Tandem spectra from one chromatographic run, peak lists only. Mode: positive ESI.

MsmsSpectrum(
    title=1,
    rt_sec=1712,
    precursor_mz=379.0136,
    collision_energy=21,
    mz=np.array([61.0071, 86.0192, 97.8953, 104.0489, 166.8822, 167.1911, 202.0779, 242.7801, 253.9971, 297.8089, 337.9727, 379.0153]),
    i=np.array([16, 20, 17, 15, 17, 19, 100, 19, 15, 15, 25, 28])
)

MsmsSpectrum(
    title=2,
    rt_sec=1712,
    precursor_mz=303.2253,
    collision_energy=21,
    mz=np.array([56.0020, 101.9111, 102.1277, 110.0165, 202.0778, 203.0828, 297.8611]),
    i=np.array([17, 18, 44, 18, 100, 24, 17])
)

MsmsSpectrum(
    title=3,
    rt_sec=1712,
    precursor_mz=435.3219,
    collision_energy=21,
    mz=np.array([105.1411, 167.8234, 199.0721, 202.0774, 203.0825, 365.0212]),
    i=np.array([17, 21, 21, 100, 17, 17])
)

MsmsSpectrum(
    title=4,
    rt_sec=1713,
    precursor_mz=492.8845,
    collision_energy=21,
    mz=np.array([99.0396, 102.1276, 103.1310, 116.9005, 158.9640, 194.9223, 202.0773, 302.7385, 486.9684]),
    i=np.array([7, 100, 7, 6, 21, 7, 40, 8, 8])
)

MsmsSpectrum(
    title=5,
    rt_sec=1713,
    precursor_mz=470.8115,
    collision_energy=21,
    mz=np.array([71.9687, 80.0315, 159.0735, 202.0777, 203.0852, 234.2529, 316.6626, 388.3065]),
    i=np.array([18, 15, 17, 100, 16, 14, 15, 16])
)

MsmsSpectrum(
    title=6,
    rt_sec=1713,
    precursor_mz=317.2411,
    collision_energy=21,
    mz=np.array([59.0631, 60.0454, 80.0392, 102.1277, 159.8497, 179.9054]),
    i=np.array([50, 39, 39, 100, 52, 36])
)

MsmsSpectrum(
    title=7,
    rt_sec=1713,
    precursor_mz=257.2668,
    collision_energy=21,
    mz=np.array([61.0810, 91.9307, 149.9306, 203.0864, 241.1142, 257.2667]),
    i=np.array([6, 7, 6, 57, 7, 100])
)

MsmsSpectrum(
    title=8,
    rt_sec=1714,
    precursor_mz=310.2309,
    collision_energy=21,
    mz=np.array([104.0487, 207.1859, 209.9750, 229.0657, 310.2309]),
    i=np.array([15, 48, 18, 19, 100])
)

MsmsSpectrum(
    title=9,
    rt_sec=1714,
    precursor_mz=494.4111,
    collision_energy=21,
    mz=np.array([91.1272, 98.1258, 166.0330, 259.9729, 273.0860, 397.2840, 411.1587]),
    i=np.array([100, 80, 88, 89, 80, 97, 91])
)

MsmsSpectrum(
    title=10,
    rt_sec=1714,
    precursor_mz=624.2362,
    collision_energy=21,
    mz=np.array([132.0266, 155.1964, 159.9620, 221.0842, 225.9008, 239.0941, 295.1024, 369.1241, 525.7313, 606.0811, 624.2357]),
    i=np.array([29, 29, 34, 58, 31, 39, 36, 38, 27, 27, 100])
)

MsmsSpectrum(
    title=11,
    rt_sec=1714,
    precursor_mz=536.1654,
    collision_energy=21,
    mz=np.array([63.0021, 167.9969, 281.0526, 299.0624, 536.1647]),
    i=np.array([21, 22, 27, 26, 100])
)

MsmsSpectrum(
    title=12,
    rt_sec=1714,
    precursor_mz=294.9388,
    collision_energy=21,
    mz=np.array([50.0363, 61.9358, 90.9765, 158.9643, 203.0852, 294.9388]),
    i=np.array([11, 12, 53, 40, 100, 18])
)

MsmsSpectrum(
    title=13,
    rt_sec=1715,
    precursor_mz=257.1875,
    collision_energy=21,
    mz=np.array([230.8316, 257.1879]),
    i=np.array([10, 100])
)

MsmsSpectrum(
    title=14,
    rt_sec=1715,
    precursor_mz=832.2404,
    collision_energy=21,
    mz=np.array([149.0451, 221.0857, 239.0955, 281.0508, 299.0623, 308.2285, 341.0167, 355.0702, 390.6504, 410.3580, 415.0374, 503.1046, 618.5513, 832.2393]),
    i=np.array([5, 6, 8, 8, 18, 5, 6, 33, 5, 5, 10, 5, 5, 100])
)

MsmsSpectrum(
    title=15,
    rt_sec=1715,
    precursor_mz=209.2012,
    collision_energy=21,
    mz=np.array([63.9580, 89.0875, 134.1423, 152.9662, 154.9399, 162.8667, 175.0891, 209.2012]),
    i=np.array([2, 2, 2, 2, 2, 2, 2, 100])
)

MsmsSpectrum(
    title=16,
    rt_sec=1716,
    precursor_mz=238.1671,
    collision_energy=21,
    mz=np.array([121.8546, 131.0224, 131.0855, 132.0890, 168.0037, 223.1434, 232.1129, 238.1673]),
    i=np.array([6, 7, 15, 21, 6, 11, 6, 100])
)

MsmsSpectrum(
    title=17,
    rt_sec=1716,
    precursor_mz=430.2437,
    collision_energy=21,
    mz=np.array([63.9972, 98.9843, 158.9640, 182.2058, 208.9545, 239.7283, 257.8311, 277.0106, 289.1124, 332.2069, 430.2425]),
    i=np.array([27, 28, 100, 24, 26, 27, 25, 25, 26, 27, 55])
)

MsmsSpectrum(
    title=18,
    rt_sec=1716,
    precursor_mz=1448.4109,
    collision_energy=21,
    mz=np.array([203.0854, 317.0315, 785.4630]),
    i=np.array([100, 17, 18])
)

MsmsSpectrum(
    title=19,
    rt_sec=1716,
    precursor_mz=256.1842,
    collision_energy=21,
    mz=np.array([84.9094, 125.1071, 133.0904, 136.0045, 194.0090, 195.0128, 203.0856, 218.7599, 256.1841]),
    i=np.array([2, 2, 2, 2, 13, 2, 8, 2, 100])
)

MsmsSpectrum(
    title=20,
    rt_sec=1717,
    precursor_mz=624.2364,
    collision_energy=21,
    mz=np.array([87.0923, 95.1185, 107.0490, 231.2075, 267.9893, 279.7806, 432.0910, 455.1393, 467.0402, 518.0732]),
    i=np.array([75, 85, 77, 79, 70, 82, 70, 100, 87, 78])
)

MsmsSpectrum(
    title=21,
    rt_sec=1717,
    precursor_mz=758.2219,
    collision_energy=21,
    mz=np.array([149.0450, 167.0556, 221.0846, 225.0431, 239.0949, 281.0505, 299.0615, 341.0169, 355.0693, 359.0288, 415.0369, 429.0879, 503.1075, 758.2214]),
    i=np.array([6, 7, 7, 5, 9, 12, 32, 7, 14, 14, 12, 13, 14, 100])
)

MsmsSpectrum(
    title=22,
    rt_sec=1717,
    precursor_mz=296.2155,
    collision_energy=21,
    mz=np.array([81.0521, 90.9768, 120.1556, 125.1073, 203.0857, 205.1094, 207.1851, 240.7264, 249.7874, 293.0176, 296.2154]),
    i=np.array([5, 17, 5, 25, 35, 5, 25, 7, 6, 5, 100])
)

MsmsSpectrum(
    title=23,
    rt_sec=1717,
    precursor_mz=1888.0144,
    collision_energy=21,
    mz=np.array([763.0987, 995.5719, 1732.9301]),
    i=np.array([88, 90, 100])
)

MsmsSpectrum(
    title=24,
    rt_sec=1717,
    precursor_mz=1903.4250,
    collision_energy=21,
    mz=np.array([640.3112, 641.3480, 989.3534, 1325.7318, 1418.6167]),
    i=np.array([89, 74, 81, 81, 100])
)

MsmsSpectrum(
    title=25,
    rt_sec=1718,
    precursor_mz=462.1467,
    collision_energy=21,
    mz=np.array([61.6385, 73.9448, 76.3182, 81.5386, 435.9315]),
    i=np.array([95, 81, 90, 85, 100])
)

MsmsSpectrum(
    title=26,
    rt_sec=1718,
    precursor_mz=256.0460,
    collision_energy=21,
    mz=np.array([99.0557, 139.9336, 184.8570, 194.0094, 256.0458]),
    i=np.array([8, 7, 8, 75, 100])
)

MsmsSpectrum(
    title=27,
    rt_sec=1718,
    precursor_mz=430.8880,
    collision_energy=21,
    mz=np.array([94.9981, 158.9642, 227.7617]),
    i=np.array([22, 100, 19])
)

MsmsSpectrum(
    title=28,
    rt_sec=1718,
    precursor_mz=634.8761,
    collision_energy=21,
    mz=np.array([157.0004, 297.7383, 301.1234, 342.0068]),
    i=np.array([98, 100, 100, 98])
)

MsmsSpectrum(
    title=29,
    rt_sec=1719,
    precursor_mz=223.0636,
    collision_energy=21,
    mz=np.array([136.0539, 138.0054, 172.7930, 223.0638]),
    i=np.array([14, 17, 13, 100])
)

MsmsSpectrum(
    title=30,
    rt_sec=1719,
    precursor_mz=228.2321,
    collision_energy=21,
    mz=np.array([171.1472, 228.2321]),
    i=np.array([8, 100])
)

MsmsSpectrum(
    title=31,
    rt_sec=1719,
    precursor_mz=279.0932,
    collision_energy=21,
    mz=np.array([57.0699, 65.0145, 148.8403, 149.0233, 167.0342, 203.0849, 217.8514, 223.0749, 279.0930]),
    i=np.array([9, 10, 9, 100, 33, 74, 11, 12, 81])
)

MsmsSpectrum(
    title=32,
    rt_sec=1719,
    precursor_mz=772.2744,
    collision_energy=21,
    mz=np.array([162.0197, 221.0833, 348.2552, 359.6808, 367.9410, 378.1040, 529.8515, 772.2784]),
    i=np.array([59, 71, 69, 67, 60, 61, 56, 100])
)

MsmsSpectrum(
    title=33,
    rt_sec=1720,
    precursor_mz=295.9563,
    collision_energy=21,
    mz=np.array([54.9319, 90.9767, 125.1072, 139.9036, 145.0347, 158.9972, 207.1854, 268.2956, 273.2270, 295.9570]),
    i=np.array([15, 27, 40, 13, 16, 16, 100, 16, 15, 23])
)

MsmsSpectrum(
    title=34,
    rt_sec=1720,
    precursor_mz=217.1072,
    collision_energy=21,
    mz=np.array([155.0705, 156.9875, 173.0809, 217.1065]),
    i=np.array([15, 5, 15, 100])
)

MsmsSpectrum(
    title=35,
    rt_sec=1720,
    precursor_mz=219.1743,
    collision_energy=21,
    mz=np.array([53.8950, 219.1743]),
    i=np.array([7, 100])
)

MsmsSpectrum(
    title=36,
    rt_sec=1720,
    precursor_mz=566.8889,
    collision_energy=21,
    mz=np.array([117.9177, 327.3347, 338.1077, 407.1389, 447.8706]),
    i=np.array([90, 96, 81, 86, 100])
)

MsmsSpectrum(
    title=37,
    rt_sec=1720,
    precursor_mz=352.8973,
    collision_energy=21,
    mz=np.array([51.5583, 56.3006, 57.8577, 80.9478, 91.4627, 117.7797, 120.2805, 162.6530, 172.5864, 191.2876, 318.1019]),
    i=np.array([74, 69, 70, 100, 68, 70, 66, 69, 73, 67, 71])
)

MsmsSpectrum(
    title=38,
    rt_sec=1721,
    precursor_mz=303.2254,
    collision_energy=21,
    mz=np.array([70.1013, 83.9455, 102.1276, 102.9343, 154.8758, 158.0782, 176.8140, 195.1728, 200.0551, 228.7439]),
    i=np.array([45, 43, 100, 41, 43, 42, 42, 47, 48, 47])
)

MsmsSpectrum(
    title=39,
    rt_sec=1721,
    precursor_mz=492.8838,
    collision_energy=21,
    mz=np.array([102.1277, 136.0142, 158.9643, 297.3615, 369.2799, 389.6522]),
    i=np.array([100, 8, 19, 8, 8, 8])
)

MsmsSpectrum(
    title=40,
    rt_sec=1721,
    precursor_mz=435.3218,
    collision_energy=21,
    mz=np.array([50.9142, 102.1108, 155.9171, 172.0346, 173.1839, 193.9263, 256.8993, 280.2289, 406.1399]),
    i=np.array([81, 90, 74, 68, 100, 90, 78, 81, 79])
)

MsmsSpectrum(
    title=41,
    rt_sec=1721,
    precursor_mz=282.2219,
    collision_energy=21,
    mz=np.array([83.8949, 90.9765, 162.1986, 231.0612, 243.2350, 245.7216, 268.8678, 282.2215]),
    i=np.array([23, 40, 24, 22, 23, 25, 25, 100])
)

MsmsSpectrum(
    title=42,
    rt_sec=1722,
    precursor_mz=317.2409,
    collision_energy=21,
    mz=np.array([61.0595, 102.1278, 118.1603, 124.9669, 202.0664, 202.0898, 243.0445, 275.7140]),
    i=np.array([26, 100, 26, 22, 50, 31, 22, 25])
)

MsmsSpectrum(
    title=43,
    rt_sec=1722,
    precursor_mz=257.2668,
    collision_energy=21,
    mz=np.array([51.9072, 130.9820, 203.0862, 253.0499, 257.2669]),
    i=np.array([7, 7, 32, 7, 100])
)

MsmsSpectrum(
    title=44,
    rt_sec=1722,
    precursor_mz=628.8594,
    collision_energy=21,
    mz=np.array([115.1193, 231.1134, 256.1773, 267.1379, 328.2543, 339.3842, 343.8644, 349.8403, 393.8308, 610.1484]),
    i=np.array([81, 91, 92, 92, 79, 77, 83, 91, 100, 95])
)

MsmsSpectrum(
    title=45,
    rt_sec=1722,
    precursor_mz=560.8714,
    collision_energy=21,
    mz=np.array([99.9579, 281.8639, 304.1407, 560.8721]),
    i=np.array([93, 98, 90, 100])
)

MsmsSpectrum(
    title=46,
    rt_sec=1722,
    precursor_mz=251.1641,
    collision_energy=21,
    mz=np.array([98.9843, 169.0601, 220.1838, 223.0754, 228.0852, 251.1639]),
    i=np.array([30, 20, 20, 27, 20, 100])
)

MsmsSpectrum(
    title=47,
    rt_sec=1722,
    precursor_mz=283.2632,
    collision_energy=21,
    mz=np.array([71.9846, 112.0780, 161.9706, 241.1626, 246.1655, 248.7487, 274.3196, 283.2631]),
    i=np.array([40, 35, 34, 41, 34, 34, 38, 100])
)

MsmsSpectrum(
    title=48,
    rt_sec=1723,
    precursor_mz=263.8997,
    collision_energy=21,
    mz=np.array([79.0027, 87.9179, 88.0570, 155.1629, 202.0776]),
    i=np.array([19, 15, 15, 16, 100])
)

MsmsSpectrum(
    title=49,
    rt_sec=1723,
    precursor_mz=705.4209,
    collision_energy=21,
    mz=np.array([111.2725, 125.4726, 150.3128, 192.3632, 193.6540, 202.0774, 531.6743]),
    i=np.array([23, 22, 20, 27, 19, 100, 21])
)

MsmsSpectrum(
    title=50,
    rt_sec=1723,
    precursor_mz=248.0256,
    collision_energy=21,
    mz=np.array([50.0237, 63.9208, 149.1011, 174.9726, 202.0779, 203.0828, 224.1763, 248.0254]),
    i=np.array([12, 13, 12, 25, 62, 17, 12, 100])
)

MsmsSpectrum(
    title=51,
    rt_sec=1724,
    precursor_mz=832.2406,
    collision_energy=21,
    mz=np.array([91.0508, 202.0778, 221.0840, 239.0945, 281.0505, 299.0613, 305.9551, 355.0699, 359.0276, 415.0356, 429.0871, 506.8594, 641.6954, 832.2396]),
    i=np.array([5, 31, 7, 6, 7, 28, 6, 71, 9, 9, 8, 6, 6, 100])
)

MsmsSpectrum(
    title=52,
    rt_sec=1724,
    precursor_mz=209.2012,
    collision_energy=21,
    mz=np.array([63.9192, 67.0258, 76.9824, 110.9134, 202.0776, 209.2011]),
    i=np.array([2, 2, 2, 2, 8, 100])
)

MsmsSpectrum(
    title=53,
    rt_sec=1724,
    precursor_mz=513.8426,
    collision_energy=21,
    mz=np.array([54.8304, 57.7674, 105.2855, 131.1467, 173.3025, 202.0777, 224.9833, 249.4062]),
    i=np.array([25, 21, 22, 19, 21, 100, 21, 23])
)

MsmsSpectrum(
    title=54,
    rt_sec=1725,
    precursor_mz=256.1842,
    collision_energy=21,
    mz=np.array([60.0152, 127.1086, 194.0093, 202.0778, 203.0828, 207.9854, 256.1840]),
    i=np.array([2, 2, 16, 9, 2, 2, 100])
)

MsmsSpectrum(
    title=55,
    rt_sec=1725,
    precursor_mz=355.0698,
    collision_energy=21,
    mz=np.array([62.0818, 70.0892, 73.0468, 155.8714, 202.0777, 203.0842, 285.0095, 306.9658, 331.8625, 355.0703]),
    i=np.array([8, 7, 10, 7, 55, 11, 21, 8, 8, 100])
)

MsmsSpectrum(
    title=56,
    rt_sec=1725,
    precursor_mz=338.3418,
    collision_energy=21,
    mz=np.array([194.0429, 202.0776, 224.0596, 338.3410]),
    i=np.array([10, 53, 11, 100])
)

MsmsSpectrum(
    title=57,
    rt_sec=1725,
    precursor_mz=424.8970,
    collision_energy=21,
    mz=np.array([56.9966, 66.9300, 147.8478, 158.9641, 161.9992, 202.0777, 203.0852, 274.1751, 288.9224, 362.0746, 424.8962]),
    i=np.array([21, 23, 21, 52, 23, 100, 26, 22, 45, 25, 42])
)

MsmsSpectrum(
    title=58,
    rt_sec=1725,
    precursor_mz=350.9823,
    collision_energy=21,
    mz=np.array([202.0773, 203.0846, 250.8925, 263.1069, 264.0563, 264.0760, 266.8873, 284.7412, 299.6900, 309.9429, 350.9821]),
    i=np.array([100, 36, 25, 24, 20, 20, 25, 24, 22, 56, 53])
)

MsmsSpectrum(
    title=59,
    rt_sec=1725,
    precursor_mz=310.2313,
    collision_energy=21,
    mz=np.array([125.1074, 202.0778, 203.0843, 207.1855, 310.2299]),
    i=np.array([35, 84, 28, 65, 100])
)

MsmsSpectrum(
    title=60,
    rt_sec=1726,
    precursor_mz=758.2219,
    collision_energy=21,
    mz=np.array([149.0449, 203.0853, 221.0844, 225.0426, 239.0950, 281.0512, 299.0614, 341.0182, 355.0702, 359.0289, 415.0375, 429.0883, 503.1094, 758.2216]),
    i=np.array([7, 26, 7, 6, 5, 15, 32, 6, 9, 19, 13, 13, 16, 100])
)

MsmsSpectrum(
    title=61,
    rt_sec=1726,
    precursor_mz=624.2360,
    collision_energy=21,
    mz=np.array([66.9211, 105.0915, 166.8888, 216.8853, 221.0843, 295.1038, 320.7306, 369.1228, 417.8518, 526.3748, 561.0156, 572.8799, 624.2377]),
    i=np.array([27, 30, 27, 27, 58, 49, 28, 44, 39, 30, 30, 29, 100])
)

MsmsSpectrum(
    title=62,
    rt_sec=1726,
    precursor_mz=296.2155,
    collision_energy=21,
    mz=np.array([54.9320, 90.9768, 103.8644, 125.1073, 126.8963, 182.1878, 203.0857, 207.1855, 296.2155]),
    i=np.array([7, 24, 7, 28, 6, 6, 58, 48, 100])
)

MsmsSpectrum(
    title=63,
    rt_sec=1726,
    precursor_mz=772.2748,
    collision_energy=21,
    mz=np.array([121.9935, 215.0559, 412.2865, 521.6827, 673.7340]),
    i=np.array([87, 81, 89, 100, 94])
)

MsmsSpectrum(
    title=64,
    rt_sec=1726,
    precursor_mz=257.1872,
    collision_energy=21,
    mz=np.array([53.9511, 74.9379, 188.0205, 194.1798, 257.1879]),
    i=np.array([10, 10, 9, 10, 100])
)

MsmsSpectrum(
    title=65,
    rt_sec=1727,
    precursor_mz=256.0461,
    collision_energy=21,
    mz=np.array([52.9634, 88.0757, 194.0090, 239.9352, 256.0460]),
    i=np.array([8, 15, 62, 8, 100])
)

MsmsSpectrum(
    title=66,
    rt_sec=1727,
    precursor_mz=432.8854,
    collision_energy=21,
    mz=np.array([54.8058, 71.8310, 76.2501, 79.4228, 80.3592, 81.5982, 95.4197, 125.9937, 137.2713, 144.2674, 150.3372, 236.1325, 242.4537, 392.4279]),
    i=np.array([83, 82, 94, 86, 79, 99, 100, 97, 85, 90, 79, 80, 84, 84])
)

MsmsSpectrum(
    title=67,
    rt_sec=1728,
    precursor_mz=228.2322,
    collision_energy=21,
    mz=np.array([168.1746, 175.1894, 228.2322]),
    i=np.array([8, 7, 100])
)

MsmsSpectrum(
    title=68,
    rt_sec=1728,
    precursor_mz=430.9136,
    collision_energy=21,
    mz=np.array([98.9842, 134.9731, 158.9641, 200.0633, 271.1372, 413.3651]),
    i=np.array([34, 25, 100, 26, 27, 26])
)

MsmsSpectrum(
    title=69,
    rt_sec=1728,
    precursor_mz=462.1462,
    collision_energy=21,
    mz=np.array([54.8916, 110.8862, 154.9815, 169.8200, 221.8492]),
    i=np.array([99, 100, 94, 92, 86])
)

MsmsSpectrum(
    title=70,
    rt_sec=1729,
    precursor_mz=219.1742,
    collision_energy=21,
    mz=np.array([50.9751, 62.0579, 68.9287, 133.0058, 184.8059, 203.0854, 219.1742]),
    i=np.array([6, 8, 7, 6, 6, 40, 100])
)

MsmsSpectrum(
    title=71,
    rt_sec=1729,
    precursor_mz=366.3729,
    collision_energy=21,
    mz=np.array([65.0648, 203.0854, 292.6864, 348.1331, 366.3723]),
    i=np.array([19, 100, 19, 20, 67])
)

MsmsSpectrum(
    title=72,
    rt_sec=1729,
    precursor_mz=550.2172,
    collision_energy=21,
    mz=np.array([82.0536, 203.0862, 206.9968, 293.2950, 358.7080, 456.8960, 460.2547]),
    i=np.array([18, 100, 20, 23, 20, 19, 20])
)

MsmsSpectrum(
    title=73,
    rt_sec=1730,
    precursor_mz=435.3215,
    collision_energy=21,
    mz=np.array([74.0542, 151.8076, 215.1913, 227.9373, 239.0926, 394.2979]),
    i=np.array([89, 92, 100, 86, 93, 95])
)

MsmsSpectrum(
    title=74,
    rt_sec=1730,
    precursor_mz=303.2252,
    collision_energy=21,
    mz=np.array([73.0280, 82.8663, 102.1279, 125.9314, 137.9979, 252.2633]),
    i=np.array([56, 43, 100, 47, 49, 51])
)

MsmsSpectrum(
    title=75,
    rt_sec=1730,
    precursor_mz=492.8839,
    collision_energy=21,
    mz=np.array([52.9344, 75.9718, 78.0251, 102.1277, 124.1542, 158.9635, 163.0412, 201.7732, 202.0665, 233.2511, 279.0534, 349.1751, 492.8853]),
    i=np.array([8, 7, 9, 100, 7, 10, 6, 8, 14, 7, 7, 8, 11])
)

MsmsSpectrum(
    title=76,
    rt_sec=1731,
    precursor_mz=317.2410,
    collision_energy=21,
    mz=np.array([74.0577, 85.0935, 88.0889, 102.1279, 114.9296, 142.9480, 299.1622]),
    i=np.array([23, 22, 25, 100, 27, 22, 27])
)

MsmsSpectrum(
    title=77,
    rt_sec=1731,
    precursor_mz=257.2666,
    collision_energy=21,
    mz=np.array([53.0803, 175.9800, 203.0854, 214.0213, 257.2669]),
    i=np.array([7, 7, 36, 8, 100])
)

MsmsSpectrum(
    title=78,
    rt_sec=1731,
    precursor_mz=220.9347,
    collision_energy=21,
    mz=np.array([53.0730, 90.9767, 151.8602, 203.0856]),
    i=np.array([17, 57, 20, 100])
)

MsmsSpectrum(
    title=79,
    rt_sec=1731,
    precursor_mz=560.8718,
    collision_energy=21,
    mz=np.array([135.9091, 158.9641, 202.1965, 213.0132, 224.0599, 339.8496, 553.4883]),
    i=np.array([89, 100, 80, 69, 62, 66, 64])
)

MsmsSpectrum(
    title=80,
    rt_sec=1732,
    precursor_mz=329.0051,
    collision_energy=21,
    mz=np.array([50.9823, 55.9499, 84.5121, 91.3976, 91.4023, 138.1833, 206.6414]),
    i=np.array([79, 82, 82, 73, 77, 100, 81])
)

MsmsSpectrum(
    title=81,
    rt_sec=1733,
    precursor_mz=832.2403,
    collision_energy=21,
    mz=np.array([101.9246, 203.0854, 239.0953, 281.0514, 299.0622, 327.8542, 341.0174, 355.0693, 359.0287, 415.0357, 429.0892, 609.4599, 795.8801, 832.2396]),
    i=np.array([5, 26, 12, 5, 14, 5, 5, 49, 9, 6, 6, 6, 6, 100])
)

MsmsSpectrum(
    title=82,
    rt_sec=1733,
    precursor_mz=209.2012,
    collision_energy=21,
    mz=np.array([88.0473, 98.8743, 116.0913, 163.0405, 209.2012]),
    i=np.array([2, 2, 2, 2, 100])
)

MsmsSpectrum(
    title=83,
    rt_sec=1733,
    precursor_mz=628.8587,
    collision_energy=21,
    mz=np.array([86.9826, 165.2072, 203.0852, 242.0774, 338.1748, 390.7026]),
    i=np.array([16, 16, 100, 19, 16, 16])
)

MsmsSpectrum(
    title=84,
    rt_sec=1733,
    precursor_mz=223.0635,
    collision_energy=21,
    mz=np.array([52.3732, 54.5917, 65.5714, 66.4607, 74.2320, 74.5259, 77.7999, 149.0231, 223.0638]),
    i=np.array([13, 19, 12, 17, 14, 15, 15, 21, 100])
)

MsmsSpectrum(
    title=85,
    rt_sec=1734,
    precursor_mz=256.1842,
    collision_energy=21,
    mz=np.array([52.0707, 76.0203, 79.0002, 144.1540, 194.0093, 203.0852, 256.1842]),
    i=np.array([2, 1, 2, 1, 13, 10, 100])
)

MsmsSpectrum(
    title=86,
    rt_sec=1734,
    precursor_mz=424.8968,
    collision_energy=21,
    mz=np.array([68.9992, 146.0595, 158.9640, 195.0528, 220.0268, 256.1426, 424.8957]),
    i=np.array([34, 37, 100, 30, 36, 33, 37])
)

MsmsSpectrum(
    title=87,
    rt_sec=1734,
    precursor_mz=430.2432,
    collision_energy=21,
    mz=np.array([92.9704, 97.9594, 98.9841, 156.0445, 158.9643, 338.4178, 430.2422]),
    i=np.array([34, 35, 54, 35, 100, 35, 86])
)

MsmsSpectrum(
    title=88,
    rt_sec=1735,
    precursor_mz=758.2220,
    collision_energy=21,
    mz=np.array([149.0449, 167.0554, 221.0847, 225.0428, 239.0944, 281.0511, 299.0617, 341.0190, 355.0693, 359.0283, 415.0370, 429.0873, 503.1075, 758.2214]),
    i=np.array([6, 4, 5, 6, 6, 8, 31, 5, 12, 15, 14, 12, 12, 100])
)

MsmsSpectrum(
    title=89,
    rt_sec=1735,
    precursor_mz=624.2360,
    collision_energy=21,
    mz=np.array([72.0623, 94.9374, 172.8378, 173.9324, 221.0842, 239.0947, 295.1028, 306.8720, 307.1633, 354.0577, 369.1187, 398.7767, 400.1557, 624.2343]),
    i=np.array([34, 33, 32, 35, 41, 60, 87, 38, 32, 31, 46, 32, 35, 100])
)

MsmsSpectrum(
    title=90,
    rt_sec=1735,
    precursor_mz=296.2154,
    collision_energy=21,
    mz=np.array([57.9446, 81.8905, 88.0075, 90.9767, 116.9806, 125.1075, 190.1404, 199.1107, 207.1856, 296.2156]),
    i=np.array([7, 6, 6, 24, 6, 19, 6, 6, 40, 100])
)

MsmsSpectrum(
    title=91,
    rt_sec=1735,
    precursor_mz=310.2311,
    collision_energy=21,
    mz=np.array([57.0454, 125.1074, 207.1855, 310.2306]),
    i=np.array([15, 19, 41, 100])
)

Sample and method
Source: Homo sapiens; human cytomegalovirus
Mass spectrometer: Thermo Orbitrap Exploris 240
Preparation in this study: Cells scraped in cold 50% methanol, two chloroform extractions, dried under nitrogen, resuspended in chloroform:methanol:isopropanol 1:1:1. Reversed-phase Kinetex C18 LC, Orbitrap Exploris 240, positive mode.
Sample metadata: method: positive mode, reversed phase C18; strain: primary human foreskin fibroblasts (HFF); material: cultured primary fibroblast cells; treatment: HCMV infection with vehicle (water); time: 72 hours post infection
Project: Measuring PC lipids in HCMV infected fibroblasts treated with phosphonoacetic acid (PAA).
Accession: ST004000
